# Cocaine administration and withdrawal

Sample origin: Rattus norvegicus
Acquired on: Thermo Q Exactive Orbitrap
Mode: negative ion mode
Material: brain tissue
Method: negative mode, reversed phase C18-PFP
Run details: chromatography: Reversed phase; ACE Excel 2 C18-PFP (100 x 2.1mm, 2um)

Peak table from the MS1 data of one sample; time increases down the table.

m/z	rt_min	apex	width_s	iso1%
423.4	6.08	5.9e3	9	-
703.5	6.08	5.7e3	6	-
356.8	6.08	5.5e3	5	-
392.8	6.09	2.4e4	4	-
908.5	6.09	1.5e4	4	77
693.4	6.09	1.3e4	8	53
479.5	6.09	1.1e4	5	-
977.6	6.09	1.0e4	3	-
961.1	6.09	9.7e3	3	78
997.9	6.09	8.1e3	5	-
623.6	6.09	7.7e3	6	-
720.7	6.09	7.6e3	6	-
984.7	6.09	6.6e3	5	-
507.5	6.09	5.7e3	6	-
897.2	6.10	2.3e4	22	-
854.1	6.10	1.2e4	4	-
307.3	6.10	1.1e4	5	-
675.8	6.10	1.1e4	2	-
922.1	6.10	9.8e3	3	-
983.4	6.10	8.7e3	5	-
527.4	6.10	8.4e3	4	-
906.3	6.10	7.7e3	11	-
534.7	6.10	7.6e3	8	-
158.2	6.10	7.1e3	15	-
172.3	6.10	6.0e3	8	-
882.0	6.11	9.3e3	5	-
596.6	6.11	7.8e3	4	-
707.6	6.11	7.0e3	7	-
805.4	6.11	6.9e3	3	-
731.2	6.11	6.9e3	3	-
802.8	6.11	6.7e3	3	-
878.9	6.11	6.4e3	2	-
652.7	6.11	5.7e3	3	-
733.6	6.11	5.4e3	5	-
807.9	6.12	4.1e4	2	-
662.7	6.12	3.7e4	25	-
915.5	6.12	3.7e4	3	-
919.1	6.12	3.2e4	11	-
957.4	6.12	2.0e4	7	-
845.9	6.12	1.5e4	2	-
964.6	6.12	1.5e4	2	-
937.1	6.12	1.4e4	10	-
968.2	6.12	1.3e4	10	-
352.4	6.12	1.0e4	4	-
742.7	6.12	9.9e3	7	-
715.5	6.12	9.2e3	2	-
793.5	6.12	8.7e3	10	-
949.8	6.12	7.9e3	2	-
842.4	6.12	7.6e3	8	-
982.8	6.12	7.0e3	3	-
549.3	6.12	5.8e3	3	-
535.7	6.12	5.8e3	4	-
362.5	6.12	5.6e3	7	-
972.7	6.12	3.0e4	23	-
941.1	6.12	2.4e4	10	-
797.6	6.12	1.1e4	3	61
95.0	6.12	1.1e4	13	-
868.7	6.12	1.0e4	2	-
705.5	6.12	1.0e4	4	-
249.2	6.12	7.6e3	3	-
907.4	6.12	7.0e3	5	-
935.0	6.12	6.9e3	4	-
591.7	6.12	5.6e3	8	-
375.2	6.12	5.4e3	5	-
910.3	6.13	1.8e4	9	-
955.8	6.13	1.5e4	4	-
784.7	6.13	1.1e4	6	63
852.5	6.13	1.1e4	5	-
974.7	6.13	1.0e4	8	-
414.9	6.13	1.0e4	6	-
953.1	6.13	9.7e3	4	-
954.5	6.13	9.6e3	4	-
881.4	6.13	8.8e3	11	-
806.6	6.13	7.1e3	5	-
155.0	6.13	6.9e3	4	-
165.1	6.13	6.3e3	16	-
609.1	6.13	5.8e3	4	-
978.2	6.14	2.0e4	7	-
686.8	6.14	1.0e4	5	-
465.4	6.14	9.9e3	4	43
870.6	6.14	8.4e3	6	-
638.6	6.14	7.1e3	3	-
639.8	6.14	6.9e3	3	-
394.1	6.14	6.5e3	3	-
988.6	6.14	6.4e3	11	-
701.6	6.14	6.2e3	8	-
664.8	6.14	3.3e4	8	-
939.7	6.14	2.1e4	3	-
904.2	6.14	2.0e4	10	-
422.7	6.14	1.3e4	3	-
869.3	6.14	1.0e4	2	-
950.3	6.14	1.0e4	4	42
962.8	6.14	9.8e3	4	-
989.0	6.14	9.7e3	3	-
758.8	6.14	9.7e3	4	-
843.3	6.14	6.9e3	5	-
914.4	6.15	2.7e4	8	-
837.3	6.15	2.1e4	11	34
920.3	6.15	1.6e4	5	-
392.4	6.15	1.0e4	3	-
743.6	6.15	9.5e3	4	-
977.1	6.15	9.0e3	5	-
583.7	6.15	8.1e3	4	-
685.5	6.15	7.5e3	4	-
957.9	6.16	2.8e4	5	-
915.1	6.16	1.9e4	2	-
942.0	6.16	1.9e4	9	-
615.6	6.16	1.6e4	2	64
924.2	6.16	1.2e4	6	-
378.9	6.16	1.1e4	2	42
911.3	6.16	1.1e4	9	-
674.7	6.16	9.2e3	6	-
802.8	6.16	6.6e3	3	-
417.4	6.17	1.1e4	3	-
322.4	6.17	7.5e3	9	-
584.6	6.17	7.2e3	2	-
700.5	6.17	6.6e3	5	-
971.7	6.18	1.5e4	9	-
893.3	6.18	1.2e4	4	-
533.6	6.18	1.2e4	3	-
775.6	6.18	1.0e4	3	44
620.0	6.18	9.5e3	4	-
947.8	6.18	8.5e3	7	-
955.0	6.18	7.4e3	3	-
617.9	6.18	7.1e3	4	-
896.2	6.18	3.2e4	18	79
830.7	6.18	2.0e4	15	-
927.3	6.18	1.8e4	8	-
878.3	6.18	1.6e4	7	68
946.2	6.18	1.5e4	18	-
184.1	6.18	1.5e4	29	-
883.4	6.18	1.4e4	6	-
932.2	6.18	1.3e4	11	-
869.7	6.18	1.2e4	3	-
906.9	6.18	9.5e3	4	-
713.6	6.18	9.2e3	2	-
675.8	6.18	9.1e3	3	-
881.0	6.18	8.9e3	11	-
624.1	6.18	8.5e3	3	46
905.6	6.18	8.4e3	5	-
892.8	6.18	7.6e3	6	-
986.9	6.18	6.6e3	5	-
712.6	6.18	6.4e3	2	-
940.1	6.19	2.5e4	2	-
441.4	6.19	1.7e4	4	28
790.6	6.19	1.5e4	20	66
425.4	6.19	1.5e4	3	-
632.0	6.19	1.4e4	7	-
951.8	6.19	1.2e4	6	-
929.3	6.19	1.2e4	7	85
828.7	6.19	1.0e4	6	-
369.4	6.19	8.8e3	3	-
579.6	6.19	8.8e3	2	-
691.3	6.19	6.6e3	5	-
959.3	6.20	2.2e4	5	67
954.0	6.20	1.0e4	6	-
772.2	6.20	7.8e3	5	-
796.0	6.20	7.4e3	4	-
597.5	6.20	7.4e3	4	-
426.3	6.20	7.2e3	2	-
722.0	6.20	6.4e3	3	-
745.9	6.20	6.3e3	6	55
699.1	6.20	5.8e3	4	-
137.0	6.20	5.5e3	5	-
864.3	6.20	3.2e4	5	-
894.6	6.20	3.2e4	2	-
943.0	6.20	1.7e4	16	-
845.6	6.20	1.1e4	8	-
481.2	6.20	8.9e3	6	-
852.3	6.20	7.5e3	7	-
947.3	6.20	7.4e3	11	-
995.9	6.20	6.8e3	6	-
821.8	6.21	2.3e4	3	-
938.3	6.21	1.3e4	7	-
398.3	6.21	1.1e4	3	-
666.6	6.21	1.1e4	8	-
819.0	6.21	1.1e4	5	-
842.1	6.21	8.7e3	2	-
716.6	6.21	7.5e3	8	-
961.6	6.21	7.4e3	6	-
794.1	6.21	5.4e3	4	-
354.9	6.22	2.6e4	2	19
398.9	6.22	2.5e4	3	36
913.4	6.22	1.8e4	10	-
329.0	6.22	1.8e4	3	-
372.8	6.22	1.7e4	2	31
941.5	6.22	1.7e4	3	-
955.6	6.22	1.3e4	4	-
959.8	6.22	1.2e4	4	-
879.3	6.22	1.1e4	4	-
923.6	6.22	1.0e4	4	-
843.2	6.22	8.0e3	3	-
975.8	6.22	6.4e3	7	-
962.2	6.22	5.8e3	4	-
917.3	6.23	3.5e4	10	-
928.3	6.23	1.9e4	14	-
970.6	6.23	1.6e4	2	-
854.4	6.23	1.6e4	3	-
982.8	6.23	1.3e4	2	-
967.8	6.23	1.3e4	4	-
